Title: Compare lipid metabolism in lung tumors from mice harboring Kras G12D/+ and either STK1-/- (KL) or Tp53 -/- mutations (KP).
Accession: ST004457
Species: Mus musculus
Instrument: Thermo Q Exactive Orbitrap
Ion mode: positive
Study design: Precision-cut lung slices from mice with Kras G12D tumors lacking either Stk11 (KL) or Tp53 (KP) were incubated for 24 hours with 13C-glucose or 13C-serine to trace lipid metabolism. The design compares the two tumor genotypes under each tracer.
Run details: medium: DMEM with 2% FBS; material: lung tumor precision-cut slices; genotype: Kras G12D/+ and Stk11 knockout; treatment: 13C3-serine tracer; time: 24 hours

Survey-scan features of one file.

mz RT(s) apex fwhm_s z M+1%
750.564 590 1.3e6 10 1 44
798.587 590 1.0e6 4 1 46
606.476 591 1.6e6 5 1 34
744.517 593 6.2e5 7 1 42
941.576 596 5.6e5 5 1 66
746.532 597 2.5e6 24 1 46
917.576 598 8.5e5 5 1 54
689.436 599 5.2e5 5 1 37
620.491 604 4.7e5 5 1 33
852.704 605 6.8e5 41 - -
976.735 605 5.5e5 40 - -
902.719 605 6.5e5 41 1 61
711.647 605 6.0e5 4 - -
510.451 606 1.3e6 6 1 30
849.694 606 5.9e5 40 1 56
722.532 606 2.0e6 5 1 40
762.564 606 1.5e6 5 1 49
1518.852 606 5.8e5 5 1 79
899.710 606 4.9e5 40 1 63
657.234 607 3.2e6 5 1 28
862.624 607 1.7e6 5 1 54
759.929 607 9.3e5 6 2 77
1540.834 607 9.2e5 5 1 84
1065.703 607 7.2e5 5 1 55
781.911 607 5.5e5 5 2 77
580.433 608 1.6e6 5 1 30
710.496 609 6.5e5 6 1 38
521.456 609 2.1e6 6 1 33
715.451 609 6.6e5 6 1 41
694.501 610 1.8e6 5 1 38
774.564 611 1.9e6 14 1 47
776.231 611 6.1e5 5 1 70
623.644 611 1.1e6 4 1 42
571.396 612 4.9e5 5 1 35
772.548 613 3.9e6 7 1 45
749.542 613 8.3e5 5 1 40
810.527 613 7.1e5 11 1 54
775.490 613 5.6e5 6 1 58
606.448 614 3.2e6 6 1 34
571.471 614 8.0e5 6 - -
752.507 614 5.0e5 5 - -
816.575 614 7.2e5 5 1 57
551.467 615 6.9e5 6 1 33
1169.714 615 4.9e5 5 1 73
722.532 615 1.6e6 5 1 42
814.558 615 1.5e6 10 1 51
545.455 615 7.0e5 5 1 33
1153.718 616 1.1e6 5 1 70
649.659 616 1.0e6 3 1 39
632.463 616 4.9e5 4 - -
1175.701 616 4.7e5 4 1 59
820.547 616 2.6e6 6 1 49
1156.737 616 6.3e5 4 1 69
893.324 619 4.8e5 6 1 37
838.548 619 5.2e5 4 - -
841.641 620 5.2e5 5 1 53
719.485 620 1.3e6 7 1 45
547.471 621 5.2e6 8 1 39
796.548 621 4.4e6 5 1 45
736.511 621 2.0e6 7 1 46
741.466 621 7.9e5 9 1 50
867.516 622 5.4e6 5 1 47
889.498 622 3.8e6 6 1 50
831.495 622 3.2e6 5 1 59
800.531 622 5.0e5 6 1 58
536.467 622 1.2e6 6 1 39
850.542 623 5.3e5 14 1 55
843.517 623 2.8e6 6 1 54
807.495 623 2.0e6 4 1 48
752.507 623 1.3e6 6 - -
590.478 623 8.0e5 5 1 37
750.564 624 3.0e6 5 1 41
865.498 624 2.4e6 5 1 54
590.195 624 6.5e5 5 1 30
756.517 624 6.0e5 7 1 48
819.517 624 3.5e6 5 1 49
783.495 624 2.4e6 5 1 44
841.498 625 2.8e6 5 1 52
547.519 625 1.1e6 5 1 39
992.739 625 1.0e6 8 1 64
793.500 627 9.7e5 6 1 45
621.487 627 1.1e6 8 1 45
735.495 627 7.2e5 5 1 42
734.498 627 7.1e5 5 - -
754.510 627 5.7e5 5 1 29
934.640 627 4.7e5 4 1 51
540.503 628 4.4e6 5 1 38
729.543 628 1.2e6 5 1 40
810.527 628 1.1e6 6 1 46
632.464 629 4.5e6 6 1 35
767.483 629 3.0e6 6 1 46
673.527 629 1.8e6 6 1 37
745.501 630 4.3e6 6 1 53
874.543 630 3.6e6 5 1 50
857.517 630 2.8e6 5 1 52
879.499 630 1.1e6 5 1 50
599.493 630 5.4e5 5 1 21
748.548 630 3.9e6 8 1 40
869.529 630 7.9e5 16 1 67
1225.741 630 5.8e5 8 1 72
948.559 630 5.7e5 5 1 58
1247.723 630 5.4e5 7 1 67
886.556 631 2.1e6 15 1 56
891.514 631 8.1e5 6 1 55
833.515 631 5.9e5 8 - -
898.543 631 5.1e5 6 1 54
851.521 631 1.8e6 5 1 52
907.533 631 7.7e5 5 1 53
924.559 632 1.5e6 5 1 60
780.515 632 5.8e5 10 1 49
862.559 632 9.8e5 13 1 57
881.517 633 7.4e5 5 1 45
695.502 633 4.9e5 4 1 57
900.559 633 2.3e6 7 - -
876.559 633 1.9e6 5 1 47
884.542 633 1.8e6 6 - -
859.532 633 1.4e6 5 - -
905.514 633 4.9e5 5 1 49
883.533 634 1.4e6 7 - -
717.467 634 4.2e6 5 1 39
776.580 634 1.1e6 14 1 51
827.522 634 9.6e5 8 1 42
1411.946 634 6.7e5 4 1 95
1389.964 634 4.9e5 4 1 87
860.542 635 2.5e6 5 1 51
680.522 635 8.1e5 5 1 39
725.512 635 6.7e5 15 1 33
790.559 635 6.2e5 6 - -
671.503 635 1.4e6 5 1 50
623.385 635 1.2e6 5 1 35
845.534 635 4.8e5 10 1 51
786.527 636 5.4e6 5 1 46
769.501 636 2.8e6 6 1 46
826.543 636 2.1e6 6 1 48
566.454 636 1.3e6 6 1 34
720.517 636 1.3e6 6 1 40
791.483 636 1.2e6 5 1 40
794.532 636 5.1e5 6 - -
795.517 637 5.0e6 6 1 52
759.495 637 3.5e6 5 1 47
817.498 637 2.6e6 5 1 45
843.515 637 1.6e6 10 1 53
831.498 637 8.4e5 6 1 38
508.472 637 6.3e5 5 1 34
836.543 637 3.2e6 5 1 49
809.517 637 2.5e6 6 1 49
647.503 637 2.3e6 5 1 46
819.517 637 1.0e6 7 1 55
661.527 637 5.1e5 6 1 41
711.344 637 4.7e5 5 - -
561.487 638 9.6e5 6 1 36
735.495 638 7.5e5 5 1 49
735.563 638 6.2e5 6 1 41
753.506 638 1.6e6 5 1 51
747.516 639 1.6e6 6 1 48
793.498 639 3.9e6 4 1 41
711.495 639 1.9e6 5 1 34
729.506 639 1.7e6 5 1 43
809.473 639 4.8e5 3 1 34
926.575 640 1.0e6 6 1 55
762.507 640 7.6e5 7 1 61
592.470 640 4.7e5 5 - -
1492.010 641 9.2e5 4 1 98
780.552 641 9.1e5 9 1 45
1513.992 641 8.5e5 4 1 94
1430.835 642 1.6e6 5 1 69
778.522 642 1.3e6 17 - -
715.921 642 6.9e5 7 2 71
788.675 642 5.2e5 27 - -
851.761 642 5.1e5 31 - -
822.563 642 3.1e6 9 1 50
1463.976 642 2.5e6 4 1 80
608.464 642 2.3e6 6 1 42
1459.023 642 5.9e5 5 1 91
850.250 642 5.5e5 4 1 80
1441.994 643 3.4e6 5 1 87
664.490 643 2.1e6 6 1 41
846.744 643 1.6e6 30 - -
759.457 643 6.6e5 5 1 44
838.558 643 5.2e6 12 1 52
821.532 643 3.3e6 6 1 51
750.506 643 2.3e6 6 1 50
782.569 643 9.6e5 7 1 57
947.779 643 5.5e5 38 - -
569.218 643 4.8e5 5 - -
1604.025 644 2.1e6 4 1 97
746.532 644 1.9e6 7 1 48
903.819 644 7.1e5 43 - -
864.575 644 6.2e5 12 - -
1621.054 644 5.2e5 4 1 93
905.514 644 4.2e6 5 1 49
785.510 644 2.8e6 5 1 45
1766.057 644 1.9e6 4 1 78
873.763 644 7.2e5 45 - -
921.486 644 4.7e5 3 - -
850.758 645 7.2e5 28 - -
908.804 645 4.8e5 27 - -
555.292 645 1.3e6 6 - -
761.511 645 1.1e6 5 1 31
735.527 645 6.2e5 5 - -
